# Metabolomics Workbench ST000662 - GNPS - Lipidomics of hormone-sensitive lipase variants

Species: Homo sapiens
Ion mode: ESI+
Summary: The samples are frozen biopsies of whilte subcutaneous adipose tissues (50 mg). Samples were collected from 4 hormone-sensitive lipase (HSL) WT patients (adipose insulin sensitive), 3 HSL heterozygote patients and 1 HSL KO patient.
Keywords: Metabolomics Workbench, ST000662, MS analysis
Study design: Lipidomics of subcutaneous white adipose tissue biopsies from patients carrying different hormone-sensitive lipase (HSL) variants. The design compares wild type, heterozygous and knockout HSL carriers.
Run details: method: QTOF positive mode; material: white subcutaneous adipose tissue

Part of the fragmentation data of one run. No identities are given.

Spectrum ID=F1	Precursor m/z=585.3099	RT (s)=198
59.0629 / 0.01
109.1014 / 0.03
116.9674 / 0.07
133.1049 / 0.01
134.9763 / 0.01
145.0987 / 0.01
152.9880 / 0.01
173.1270 / 0.01
195.0355 / 1.00
197.1372 / 0.01
223.1525 / 0.01
301.2152 / 0.01
493.3505 / 0.02
524.9763 / 0.02
525.0993 / 0.01
525.3500 / 0.02
567.4188 / 0.04
585.3115 / 0.17
//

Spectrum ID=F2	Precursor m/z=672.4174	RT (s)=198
116.9681 / 0.03
140.0698 / 0.02
176.0663 / 0.01
195.0355 / 0.26
227.1365 / 0.02
376.2856 / 0.01
399.2389 / 0.05
414.3715 / 0.01
442.3679 / 0.08
460.3782 / 0.43
467.3722 / 0.02
476.8715 / 0.02
478.3888 / 1.00
483.3656 / 0.02
547.0187 / 0.02
555.1567 / 0.04
559.0692 / 0.04
577.0541 / 0.01
614.1827 / 0.33
614.2119 / 0.01
619.0069 / 0.01
636.1670 / 0.01
637.1583 / 0.02
637.4745 / 0.04
654.1245 / 0.18
655.4856 / 0.03
655.5142 / 0.01
672.4156 / 0.83
//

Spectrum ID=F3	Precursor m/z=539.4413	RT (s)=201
59.0632 / 1.00
158.0811 / 0.03
159.1222 / 0.03
176.0871 / 0.02
195.0367 / 0.17
197.0341 / 0.03
312.1360 / 0.06
337.3121 / 0.07
398.3273 / 0.05
444.3612 / 0.02
456.2479 / 0.02
459.3400 / 0.04
463.3828 / 0.02
463.3956 / 0.06
476.3865 / 0.04
479.2573 / 0.10
479.3268 / 0.02
481.2110 / 0.18
504.3728 / 0.12
521.3129 / 0.08
521.4078 / 0.06
521.4320 / 0.04
521.4594 / 0.06
522.3279 / 0.04
522.3779 / 0.02
539.4413 / 0.86
//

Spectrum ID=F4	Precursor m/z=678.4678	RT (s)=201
184.0738 / 0.02
484.1224 / 0.02
557.1601 / 0.01
559.1692 / 0.05
580.5369 / 0.01
616.1727 / 0.03
617.1827 / 0.13
618.1819 / 1.00
678.4713 / 0.26
//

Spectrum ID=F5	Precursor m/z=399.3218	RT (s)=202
55.0579 / 0.01
57.0726 / 0.03
59.0638 / 1.00
60.0485 / 0.01
101.0967 / 0.01
173.0958 / 0.01
175.0154 / 0.06
195.0326 / 0.02
199.0715 / 0.07
205.1164 / 0.01
205.1709 / 0.01
211.2015 / 0.01
256.9601 / 0.03
279.0177 / 0.03
297.9387 / 0.01
299.1627 / 0.11
338.9675 / 0.03
363.3088 / 0.02
364.3312 / 0.02
365.2284 / 0.02
381.3163 / 0.03
381.3387 / 0.02
399.3228 / 0.37
//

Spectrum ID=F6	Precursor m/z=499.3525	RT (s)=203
59.0656 / 0.08
148.0074 / 0.02
154.9654 / 0.03
177.0909 / 0.10
178.0945 / 0.04
180.0687 / 0.03
181.0858 / 0.02
195.0365 / 0.03
267.0904 / 0.05
285.1074 / 0.04
373.9715 / 0.02
404.3566 / 0.09
418.3707 / 0.02
418.3804 / 0.04
428.3575 / 0.11
439.2210 / 0.06
439.2381 / 0.11
439.2718 / 0.02
439.3250 / 0.06
441.3274 / 0.02
446.3697 / 0.44
455.3579 / 0.02
455.3755 / 0.07
458.2447 / 0.02
463.3889 / 0.03
464.3791 / 0.70
482.3586 / 0.04
499.3508 / 1.00
//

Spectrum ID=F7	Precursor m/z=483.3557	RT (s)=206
59.0632 / 0.16
163.1477 / 0.01
167.0706 / 0.01
177.1694 / 0.01
194.0483 / 0.01
229.1584 / 0.02
290.2904 / 0.02
296.3294 / 0.01
307.2991 / 0.02
308.3024 / 0.10
363.2393 / 0.01
381.2373 / 0.01
423.0588 / 0.01
423.2445 / 0.03
423.3300 / 0.01
425.3055 / 0.04
425.3424 / 0.01
442.2693 / 0.01
442.3036 / 0.01
442.3223 / 0.03
442.3479 / 0.01
450.3201 / 0.02
465.2594 / 0.01
465.4283 / 0.01
466.3594 / 0.04
466.3916 / 0.02
474.8641 / 0.01
483.3589 / 1.00
//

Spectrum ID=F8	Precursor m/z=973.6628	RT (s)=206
59.0515 / 0.01
117.0924 / 0.02
157.1235 / 0.01
175.1334 / 0.04
184.0875 / 0.01
233.1738 / 0.02
291.2180 / 0.01
327.1332 / 0.01
349.2585 / 0.01
385.1749 / 0.01
399.2265 / 0.01
407.3007 / 0.01
443.2172 / 0.02
465.3420 / 0.01
520.8355 / 0.01
559.3047 / 0.01
578.8758 / 0.01
616.1765 / 0.18
636.9277 / 0.01
675.3863 / 0.01
723.9786 / 0.01
752.9913 / 0.01
849.4995 / 0.01
939.6055 / 0.01
965.1596 / 0.05
965.6556 / 0.03
970.5867 / 0.01
973.6682 / 1.00
//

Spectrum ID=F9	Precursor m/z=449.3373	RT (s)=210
59.0636 / 1.00
98.9787 / 0.02
165.0312 / 0.03
183.0386 / 0.03
189.0879 / 0.04
195.0327 / 0.03
348.2563 / 0.20
408.2847 / 0.49
431.3460 / 0.06
449.3401 / 0.67
//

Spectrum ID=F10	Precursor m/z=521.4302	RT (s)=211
59.0638 / 0.38
59.0870 / 0.02
130.1626 / 0.01
195.0336 / 0.03
348.2577 / 0.02
403.3687 / 0.01
461.2483 / 0.01
463.3547 / 0.02
463.3826 / 0.04
467.4041 / 0.02
479.3577 / 0.01
503.3659 / 0.02
503.4229 / 0.19
503.4514 / 0.01
521.4308 / 1.00
//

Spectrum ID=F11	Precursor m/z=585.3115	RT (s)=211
109.1015 / 0.02
116.9678 / 0.11
133.1021 / 0.04
135.1166 / 0.02
145.1043 / 0.02
147.1140 / 0.04
152.9894 / 0.03
155.1000 / 0.03
159.1158 / 0.02
171.1157 / 0.02
175.1472 / 0.02
195.0364 / 1.00
205.1556 / 0.03
209.1291 / 0.02
213.1589 / 0.02
225.1616 / 0.02
252.1799 / 0.02
367.2666 / 0.02
403.3092 / 0.02
464.9716 / 0.02
493.3649 / 0.05
498.2424 / 0.02
508.3693 / 0.02
524.9749 / 0.05
525.1882 / 0.02
567.4159 / 0.12
567.4391 / 0.04
585.3091 / 0.10
//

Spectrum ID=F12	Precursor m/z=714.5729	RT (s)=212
59.0639 / 0.02
147.0999 / 0.01
313.2749 / 0.01
405.3416 / 0.02
520.3777 / 0.01
559.0467 / 0.01
570.0923 / 0.02
593.1568 / 0.02
610.1402 / 0.03
616.1743 / 0.05
617.1671 / 0.10
652.6965 / 0.01
652.7290 / 0.01
654.1139 / 0.11
654.1495 / 0.05
654.2706 / 0.03
655.1255 / 0.27
655.1585 / 0.01
672.1451 / 0.04
673.1469 / 0.08
674.2077 / 0.05
696.5366 / 0.01
697.4826 / 0.01
697.5087 / 0.01
697.5478 / 0.02
714.5676 / 1.00
//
